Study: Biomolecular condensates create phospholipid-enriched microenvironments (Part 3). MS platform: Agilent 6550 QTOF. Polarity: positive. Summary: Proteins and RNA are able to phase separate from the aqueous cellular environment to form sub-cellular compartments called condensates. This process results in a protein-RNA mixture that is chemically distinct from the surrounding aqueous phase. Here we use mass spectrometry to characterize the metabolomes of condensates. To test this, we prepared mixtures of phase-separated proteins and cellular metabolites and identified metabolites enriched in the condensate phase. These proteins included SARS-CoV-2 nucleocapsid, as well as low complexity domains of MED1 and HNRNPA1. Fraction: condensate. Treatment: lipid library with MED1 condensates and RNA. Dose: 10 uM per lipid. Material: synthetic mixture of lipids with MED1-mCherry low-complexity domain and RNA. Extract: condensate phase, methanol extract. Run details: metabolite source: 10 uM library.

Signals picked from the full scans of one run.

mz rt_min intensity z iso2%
177.125 25.21 4.7e3 - -
296.216 25.23 2.4e4 - -
248.133 25.23 8.0e3 - -
179.104 25.24 5.9e3 - -
303.267 25.24 5.0e3 - -
314.094 25.26 3.8e4 - -
64.014 25.26 8.1e3 - -
223.123 25.26 8.0e3 - -
265.212 25.26 6.3e3 - -
137.095 25.26 4.5e3 - -
171.100 25.28 8.4e3 - -
167.105 25.28 6.3e3 - -
305.265 25.28 4.8e3 - -
241.144 25.28 4.8e3 - -
197.116 25.28 4.2e3 - -
209.078 25.29 1.7e4 - -
317.170 25.29 7.3e3 - -
328.110 25.29 6.9e3 - -
211.167 25.29 6.1e3 - -
274.198 25.29 4.6e3 - -
260.149 25.29 3.4e3 - -
259.198 25.31 1.3e4 - -
227.157 25.31 1.3e4 - -
285.170 25.31 1.2e4 - -
242.174 25.31 7.5e3 - -
247.225 25.31 7.3e3 - -
275.255 25.31 6.8e3 - -
195.173 25.31 6.7e3 - -
199.095 25.31 5.2e3 - -
211.203 25.31 5.0e3 - -
241.177 25.31 4.9e3 - -
257.072 25.31 4.8e3 - -
327.260 25.31 4.5e3 - -
299.160 25.32 6.2e4 1 -
327.209 25.32 1.7e4 - -
213.147 25.32 1.3e4 - -
275.235 25.32 6.6e3 - -
297.224 25.32 5.5e3 - -
111.078 25.32 4.9e3 - -
332.194 25.32 3.8e3 - -
313.195 25.34 1.2e4 - -
348.185 25.34 1.1e4 - -
334.169 25.34 9.4e3 - -
281.247 25.34 6.8e3 - -
291.157 25.34 5.5e3 - -
217.155 25.34 4.3e3 - -
315.151 25.36 4.3e4 - -
257.173 25.36 2.7e4 - -
181.121 25.36 8.2e3 - -
316.160 25.36 7.5e3 - -
213.110 25.36 7.2e3 - -
269.207 25.36 6.5e3 - -
255.191 25.36 5.2e3 - -
253.242 25.36 5.2e3 - -
190.106 25.36 4.6e3 - -
313.244 25.36 4.6e3 - -
347.011 25.36 4.3e3 - -
292.271 25.36 4.1e3 - -
143.107 25.36 4.1e3 - -
232.152 25.36 3.9e3 - -
209.115 25.38 3.8e4 - -
273.218 25.38 1.6e4 - -
301.140 25.38 8.9e3 - -
345.113 25.38 7.9e3 - -
219.101 25.38 7.4e3 - -
104.991 25.38 7.4e3 - -
227.127 25.38 5.9e3 - -
109.064 25.38 5.0e3 - -
243.168 25.38 5.0e3 - -
425.295 25.38 4.0e3 - -
270.139 25.38 3.7e3 - -
123.115 25.38 3.5e3 - -
252.158 25.38 3.3e3 - -
371.314 25.38 2.7e3 - -
247.129 25.39 5.3e4 - -
347.181 25.39 4.4e4 - -
238.114 25.39 3.1e4 - -
255.157 25.39 1.1e4 - -
339.222 25.39 6.8e3 - -
217.120 25.39 5.5e3 - -
301.169 25.39 4.7e3 - -
183.135 25.39 4.0e3 - -
349.017 25.39 3.6e3 - -
331.219 25.39 3.5e3 - -
242.216 25.39 3.5e3 - -
313.273 25.39 3.4e3 - -
139.074 25.39 2.8e3 - -
107.067 25.39 2.7e3 - -
162.098 25.41 2.0e4 - -
351.077 25.41 1.7e4 - -
331.186 25.41 1.6e4 - -
298.203 25.41 5.1e3 - -
629.151 25.41 4.3e3 - -
367.989 25.41 4.0e3 - -
205.116 25.41 3.7e3 - -
301.248 25.41 2.9e3 - -
155.030 25.43 8.8e3 - -
195.135 25.43 8.3e3 - -
340.213 25.43 7.4e3 - -
282.243 25.43 5.5e3 - -
163.108 25.43 5.4e3 - -
344.218 25.43 5.1e3 - -
272.257 25.43 4.0e3 - -
210.153 25.43 3.9e3 - -
256.232 25.43 3.9e3 - -
264.194 25.43 2.9e3 - -
317.205 25.43 2.8e3 - -
166.055 25.43 2.8e3 - -
337.060 25.44 1.4e4 - -
359.043 25.44 5.1e3 - -
179.106 25.46 5.7e3 - -
715.489 25.46 5.4e3 - -
357.236 25.46 3.2e3 - -
643.167 25.46 3.0e3 - -
306.265 25.46 2.6e3 - -
379.181 25.47 2.7e4 1 -
285.210 25.47 8.6e3 - -
201.145 25.47 3.2e3 - -
177.010 25.47 2.8e3 - -
368.227 25.49 6.3e3 - -
258.241 25.49 3.2e3 - -
271.198 25.51 4.2e3 - -
645.126 25.51 3.8e3 - -
347.298 25.51 3.4e3 - -
415.243 25.51 3.3e3 - -
354.284 25.51 3.1e3 - -
117.112 25.52 8.9e3 - -
159.101 25.52 5.4e3 - -
187.071 25.54 5.2e3 - -
375.017 25.54 5.1e3 - -
389.033 25.54 3.7e3 - -
314.199 25.54 3.5e3 - -
341.277 25.54 2.8e3 - -
169.120 25.56 3.9e3 - -
667.108 25.56 2.7e3 - -
353.035 25.57 2.3e4 1 -
747.479 25.57 3.7e3 - -
60.061 25.59 2.6e4 - -
683.082 25.59 4.0e3 - -
271.225 25.59 3.1e3 - -
191.144 25.59 2.6e3 - -
367.051 25.61 1.9e4 - -
213.111 25.61 5.3e3 - -
365.242 25.61 4.5e3 - -
347.125 25.61 4.2e3 - -
371.122 25.61 3.5e3 - -
153.126 25.61 3.4e3 - -
697.098 25.61 2.8e3 - -
91.053 25.61 2.6e3 - -
381.237 25.62 1.7e4 - -
287.229 25.62 7.0e3 - -
301.174 25.62 5.3e3 - -
167.108 25.62 4.1e3 - -
301.212 25.62 3.7e3 - -
659.141 25.62 3.4e3 - -
381.066 25.62 3.2e3 - -
410.998 25.62 3.2e3 - -
189.087 25.62 2.7e3 - -
327.224 25.64 8.0e3 - -
173.090 25.64 7.3e3 - -
243.172 25.64 4.4e3 - -
241.146 25.64 3.8e3 - -
243.193 25.64 3.8e3 - -
292.274 25.64 3.3e3 - -
129.062 25.64 3.2e3 - -
129.053 25.64 3.1e3 - -
390.991 25.66 8.8e3 - -
349.305 25.66 7.0e3 - -
261.182 25.66 5.7e3 - -
120.965 25.66 3.8e3 - -
368.054 25.66 3.0e3 - -
735.053 25.66 2.6e3 - -
461.357 25.67 1.7e4 1 -
405.007 25.67 8.0e3 - -
411.285 25.67 5.7e3 - -
232.153 25.67 3.7e3 - -
192.108 25.67 3.2e3 - -
451.316 25.67 3.2e3 - -
360.025 25.67 2.6e3 - -
313.191 25.69 9.1e3 - -
327.261 25.69 4.6e3 - -
321.275 25.69 3.9e3 - -
347.293 25.69 3.3e3 - -
355.291 25.69 3.2e3 - -
245.149 25.69 2.8e3 - -
758.995 25.69 2.6e3 - -
176.138 25.71 1.5e4 - -
367.255 25.71 1.3e4 - -
242.178 25.71 7.0e3 - -
123.079 25.71 5.5e3 - -
309.284 25.71 5.1e3 - -
324.215 25.71 4.8e3 - -
382.242 25.71 4.5e3 - -
385.131 25.71 4.2e3 - -
373.179 25.71 2.8e3 - -
228.201 25.71 2.7e3 - -
401.261 25.71 2.6e3 - -
213.183 25.72 1.2e4 - -
88.074 25.72 5.0e3 - -
401.208 25.72 4.1e3 - -
425.300 25.72 3.9e3 - -
201.146 25.72 3.9e3 - -
130.095 25.72 3.6e3 - -
774.969 25.72 3.0e3 - -
343.222 25.74 3.7e4 1 -
149.128 25.74 1.7e4 - -
337.211 25.74 1.4e4 - -
129.101 25.74 7.8e3 - -
211.169 25.74 6.0e3 - -
241.166 25.74 4.5e3 - -
428.946 25.74 4.2e3 - -
277.083 25.74 3.9e3 - -
357.203 25.74 3.9e3 - -
173.116 25.74 3.3e3 - -
111.090 25.75 3.8e4 - -
255.177 25.75 7.8e3 - -
379.151 25.75 7.0e3 - -
397.040 25.75 6.7e3 - -
850.879 25.75 5.3e3 - -
291.100 25.75 5.2e3 - -
279.101 25.75 4.0e3 - -
397.268 25.75 3.9e3 - -
383.024 25.77 6.6e4 1 16
263.102 25.77 5.9e4 1 -
208.084 25.77 5.1e4 - -
332.894 25.77 5.1e4 - -
323.126 25.77 4.6e4 1 -
347.162 25.77 3.7e4 - -
143.117 25.77 3.6e4 - -
406.965 25.77 3.5e4 1 23
138.938 25.77 2.9e4 - -
317.115 25.77 2.7e4 - -
420.981 25.77 2.5e4 - -
295.127 25.77 2.2e4 1 -
225.051 25.77 1.9e4 - -
236.916 25.77 1.9e4 - -
289.191 25.77 1.8e4 1 -
208.960 25.77 1.7e4 - -
387.096 25.77 1.6e4 - -
261.161 25.77 1.6e4 - -
334.892 25.77 1.6e4 - -
444.921 25.77 1.5e4 - -
263.007 25.77 1.3e4 - -
119.117 25.77 1.2e4 - -
458.937 25.77 1.2e4 - -
218.942 25.77 1.2e4 - -
40.959 25.77 1.1e4 - -
147.113 25.77 1.1e4 - -
275.174 25.77 1.0e4 - -
316.919 25.77 9.1e3 - -
347.125 25.77 8.4e3 - -
242.283 25.77 7.8e3 - -
329.211 25.77 7.1e3 - -
361.140 25.77 6.6e3 - -
422.980 25.77 6.6e3 - -
441.260 25.77 6.2e3 - -
301.180 25.77 5.8e3 - -
166.093 25.77 5.0e3 - -
446.920 25.77 4.8e3 - -
318.129 25.77 4.5e3 - -
413.113 25.77 3.9e3 - -
442.963 25.77 3.1e3 - -
182.128 25.79 6.7e4 1 -
184.143 25.79 6.3e4 1 -
99.090 25.79 5.4e4 - -
115.122 25.79 5.3e4 - -
199.144 25.79 4.8e4 - -
210.159 25.79 4.0e4 - -
196.143 25.79 3.7e4 - -
156.112 25.79 3.6e4 - -
198.158 25.79 3.3e4 - -
118.121 25.79 3.2e4 - -
88.111 25.79 3.0e4 - -
178.122 25.79 2.8e4 - -
123.090 25.79 2.8e4 - -
116.142 25.79 2.4e4 - -
226.190 25.79 2.1e4 - -
124.111 25.79 1.8e4 - -
132.101 25.79 1.6e4 - -
122.094 25.79 1.6e4 - -
156.147 25.79 1.6e4 - -
169.148 25.79 1.5e4 - -
228.170 25.79 1.4e4 - -
138.127 25.79 1.3e4 - -
200.172 25.79 1.3e4 - -
110.095 25.79 1.3e4 - -
121.050 25.79 1.2e4 - -
240.169 25.79 1.2e4 - -
139.120 25.79 1.1e4 - -
164.115 25.79 1.1e4 - -
186.158 25.79 1.0e4 - -
125.106 25.79 1.0e4 - -
166.123 25.79 1.0e4 - -
253.082 25.79 1.0e4 - -
109.074 25.79 9.7e3 - -
383.964 25.79 9.7e3 - -
72.079 25.79 9.2e3 - -
97.074 25.79 8.3e3 - -
273.047 25.79 8.1e3 - -
214.153 25.79 7.2e3 - -
305.115 25.79 6.1e3 - -
319.127 25.79 3.3e3 - -
86.095 25.80 4.3e4 - -
350.268 25.80 4.3e4 - -
366.262 25.80 4.0e4 - -
148.112 25.80 3.9e4 - -
398.289 25.80 3.2e4 - -
330.225 25.80 3.2e4 - -
298.236 25.80 2.9e4 - -
354.260 25.80 1.7e4 - -
142.132 25.80 1.6e4 - -
71.058 25.80 1.6e4 - -
128.117 25.80 1.6e4 - -
85.074 25.80 1.5e4 - -
113.106 25.80 1.4e4 - -
358.255 25.80 1.3e4 - -
368.244 25.80 1.2e4 - -
171.183 25.80 1.1e4 - -
296.294 25.80 8.9e3 - -
60.078 25.80 7.9e3 - -
410.288 25.80 7.8e3 - -
260.187 25.80 7.6e3 - -
208.139 25.80 6.4e3 - -
175.143 25.80 5.9e3 - -
317.056 25.80 5.8e3 - -
371.257 25.82 4.7e4 - -
379.179 25.82 1.7e4 - -
274.201 25.82 8.4e3 - -
140.141 25.82 6.2e3 - -
314.228 25.82 6.2e3 - -
300.214 25.82 5.4e3 - -
316.207 25.82 4.7e3 - -
252.162 25.82 4.6e3 - -
699.057 25.82 4.4e3 - -
356.240 25.84 6.5e4 1 -
661.100 25.84 1.4e4 - -
675.114 25.84 1.0e4 - -
102.089 25.84 9.6e3 - -
239.229 25.84 7.9e3 - -
299.191 25.84 6.5e3 - -
133.130 25.84 6.2e3 - -
201.144 25.84 6.1e3 - -
246.168 25.84 5.7e3 - -
113.057 25.84 5.7e3 - -
141.088 25.86 3.1e4 - -
247.127 25.86 2.4e4 - -
227.197 25.86 2.3e4 - -
303.198 25.86 1.9e4 - -
181.046 25.86 1.8e4 - -
273.214 25.86 1.7e4 - -
171.098 25.86 1.4e4 - -
255.189 25.86 7.9e3 - -
190.104 25.86 7.6e3 - -
281.207 25.86 7.6e3 - -
205.116 25.86 7.1e3 - -
367.257 25.86 7.0e3 - -
103.035 25.86 6.2e3 - -
153.052 25.86 5.9e3 - -
193.156 25.86 5.8e3 - -
151.073 25.86 5.6e3 - -
286.173 25.86 5.1e3 - -
360.024 25.86 4.7e3 - -
165.088 25.87 5.7e4 1 -
149.056 25.87 3.5e4 - -
296.216 25.87 3.4e4 - -
249.218 25.87 3.3e4 - -
195.098 25.87 3.0e4 - -
219.170 25.87 2.8e4 - -
155.067 25.87 2.8e4 - -
107.045 25.87 2.5e4 - -
137.056 25.87 2.4e4 - -
255.228 25.87 2.2e4 - -
163.071 25.87 2.2e4 - -
191.102 25.87 1.8e4 - -
95.082 25.87 1.7e4 - -
195.134 25.87 1.6e4 - -
193.118 25.87 1.4e4 - -
245.185 25.87 1.3e4 - -
280.160 25.87 1.3e4 - -
242.170 25.87 1.3e4 - -
268.224 25.87 1.1e4 - -
217.118 25.87 9.4e3 - -
228.228 25.87 9.0e3 - -
236.094 25.87 8.5e3 - -
177.052 25.87 8.2e3 - -
231.170 25.87 8.0e3 - -
85.062 25.87 5.5e3 - -
115.071 25.87 5.2e3 - -
218.134 25.87 5.0e3 - -
301.247 25.87 3.9e3 - -
346.008 25.89 4.5e4 1 -
299.157 25.89 3.3e4 - -
659.141 25.89 1.1e4 - -
249.145 25.89 1.1e4 - -
335.148 25.89 8.7e3 - -
250.187 25.89 8.1e3 - -
167.138 25.89 6.9e3 - -
265.106 25.89 6.0e3 - -
306.264 25.89 5.6e3 - -
210.119 25.90 1.3e4 - -
